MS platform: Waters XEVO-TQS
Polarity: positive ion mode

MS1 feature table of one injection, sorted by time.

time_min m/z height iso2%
8.28 671.831 3.2e7 -
8.31 363.432 6.2e7 -
8.31 363.496 4.7e7 -
8.31 761.201 4.5e7 -
8.31 672.919 3.7e7 -
8.31 672.983 3.3e7 -
8.31 628.809 3.2e7 -
8.34 717.285 3.3e7 -
8.41 654.418 6.8e7 -
8.41 659.155 3.4e7 -
8.45 657.747 8.1e7 -
8.45 657.811 7.8e7 -
8.45 657.874 7.0e7 -
8.45 657.939 6.9e7 -
8.45 658.003 6.2e7 -
8.45 658.131 5.8e7 -
8.45 658.707 4.9e7 -
8.45 658.579 4.9e7 -
8.45 658.067 4.9e7 -
8.45 658.451 4.8e7 -
8.45 658.515 4.7e7 -
8.45 658.259 4.5e7 -
8.45 658.643 4.5e7 -
8.45 658.387 4.5e7 -
8.45 658.323 4.4e7 -
8.48 658.195 4.7e7 -
8.51 251.891 3.9e7 -
8.55 499.358 4.6e7 -
8.55 499.422 4.5e7 -
8.55 805.438 3.9e7 -
8.55 761.393 3.7e7 -
8.55 499.742 3.6e7 -
8.58 537.131 8.1e7 -
8.58 537.067 7.9e7 -
8.58 537.195 7.8e7 -
8.58 537.259 7.8e7 -
8.58 565.365 7.2e7 -
8.58 565.429 6.7e7 -
8.58 565.557 6.5e7 -
8.58 535.530 6.4e7 -
8.58 565.237 6.3e7 -
8.58 565.301 6.2e7 -
8.58 565.493 6.0e7 -
8.58 565.621 5.6e7 -
8.58 565.685 5.6e7 -
8.58 565.173 5.3e7 -
8.58 565.109 5.1e7 -
8.58 565.749 5.0e7 -
8.58 565.813 4.9e7 -
8.58 565.045 4.9e7 -
8.58 565.941 4.7e7 -
8.58 803.902 4.7e7 -
8.58 565.877 4.3e7 -
8.58 564.981 3.8e7 -
8.62 655.634 5.6e7 -
8.65 115.750 3.9e7 -
8.65 672.919 3.7e7 -
8.65 69.192 3.2e7 -
8.68 521.381 4.8e7 -
8.68 499.294 4.7e7 -
8.68 805.054 4.6e7 -
8.68 521.253 4.6e7 -
8.68 521.189 4.4e7 -
8.68 521.702 4.4e7 -
8.68 521.574 4.2e7 -
8.68 499.678 4.1e7 -
8.68 543.405 4.1e7 -
8.68 499.166 4.0e7 -
8.68 805.502 4.0e7 -
8.68 543.341 3.8e7 -
8.68 69.000 3.7e7 -
8.68 543.469 3.6e7 -
8.68 672.983 3.4e7 -
8.72 521.318 5.0e7 -
8.72 115.814 4.6e7 -
8.75 573.303 5.8e7 -
8.75 805.118 4.7e7 -
8.79 551.792 5.8e7 -
8.79 573.559 5.4e7 -
8.79 573.047 5.2e7 -
8.79 551.728 5.1e7 -
8.79 573.239 4.8e7 -
8.79 573.623 4.8e7 -
8.79 573.175 4.6e7 -
8.85 551.920 7.9e7 -
8.85 551.856 6.5e7 -
8.92 716.772 4.8e7 -
8.96 849.098 5.2e7 -
8.96 655.634 4.8e7 -
8.96 761.201 4.6e7 -
8.96 658.835 4.3e7 -
8.96 788.089 4.0e7 -
8.96 627.913 3.9e7 -
8.96 612.356 3.7e7 -
8.96 657.874 3.6e7 -
8.96 672.919 3.6e7 -
8.99 116.070 6.1e7 -
8.99 115.942 6.0e7 -
8.99 627.977 4.6e7 -
8.99 672.727 4.2e7 -
8.99 832.454 4.1e7 -
8.99 744.044 3.9e7 -
8.99 612.292 3.9e7 -
8.99 551.344 3.9e7 -
8.99 612.420 3.8e7 -
8.99 805.502 3.7e7 -
8.99 543.661 3.6e7 -
8.99 612.100 3.4e7 -
8.99 732.201 3.4e7 -
9.02 116.006 6.1e7 -
9.02 116.135 6.1e7 -
9.02 115.814 5.9e7 -
9.02 116.263 5.6e7 -
9.02 115.878 5.5e7 -
9.02 521.253 5.4e7 -
9.02 805.246 5.0e7 -
9.02 805.182 5.0e7 -
9.02 820.482 4.7e7 -
9.02 776.182 4.1e7 -
9.02 628.681 3.9e7 -
9.02 584.507 3.9e7 -
9.02 832.390 3.9e7 -
9.02 832.262 3.9e7 -
9.02 521.766 3.6e7 -
9.02 521.061 3.6e7 -
9.02 700.768 3.5e7 -
9.02 744.685 3.5e7 -
9.02 821.314 3.4e7 -
9.06 116.199 6.0e7 -
9.06 521.318 5.2e7 -
9.06 521.445 5.0e7 -
9.06 848.970 5.0e7 -
9.06 116.327 5.0e7 -
9.06 849.290 4.7e7 -
9.06 849.354 4.7e7 -
9.06 499.358 4.5e7 -
9.06 521.189 4.4e7 -
9.06 499.550 4.4e7 -
9.06 499.422 4.3e7 -
9.06 744.557 4.2e7 -
9.06 832.326 4.1e7 -
9.06 699.935 4.1e7 -
9.06 761.393 4.0e7 -
9.06 832.518 4.0e7 -
9.06 543.341 4.0e7 -
9.06 744.621 3.9e7 -
9.06 543.533 3.8e7 -
9.06 543.213 3.8e7 -
9.06 628.809 3.8e7 -
9.06 584.443 3.7e7 -
9.06 849.610 3.7e7 -
9.06 584.187 3.7e7 -
9.06 520.997 3.6e7 -
9.06 565.365 3.6e7 -
9.06 100.060 3.5e7 -
9.06 715.812 3.5e7 -
9.06 700.704 3.3e7 -
9.06 821.250 3.3e7 -
9.06 628.873 3.2e7 -
9.09 848.778 5.1e7 -
9.09 848.842 5.0e7 -
9.09 848.906 5.0e7 -
9.09 628.041 4.9e7 -
9.09 761.073 4.8e7 -
9.09 715.876 4.8e7 -
9.09 849.034 4.7e7 -
9.09 820.546 4.6e7 -
9.09 499.294 4.6e7 -
9.09 628.617 4.4e7 -
9.09 699.999 4.4e7 -
9.09 499.230 4.3e7 -
9.09 717.028 4.3e7 -
9.09 820.098 4.2e7 -
9.09 499.037 4.2e7 -
9.09 849.546 4.1e7 -
9.09 657.939 4.0e7 -
9.09 743.980 3.9e7 -
9.09 499.166 3.9e7 -
9.09 584.315 3.7e7 -
9.09 584.251 3.7e7 -
9.09 717.413 3.6e7 -
9.09 819.970 3.6e7 -
9.09 744.749 3.5e7 -
9.09 717.477 3.5e7 -
9.09 499.742 3.3e7 -
9.09 803.838 3.3e7 -
9.09 820.738 3.3e7 -
9.09 744.877 3.2e7 -
9.09 744.813 3.1e7 -
9.09 584.571 3.1e7 -
9.13 849.162 5.0e7 -
9.13 849.226 5.0e7 -
9.13 804.990 5.0e7 -
9.13 805.054 4.8e7 -
9.13 805.374 4.5e7 -
9.13 683.931 4.4e7 -
9.13 716.964 4.3e7 -
9.13 849.418 4.3e7 -
9.13 672.791 4.3e7 -
9.13 717.220 4.2e7 -
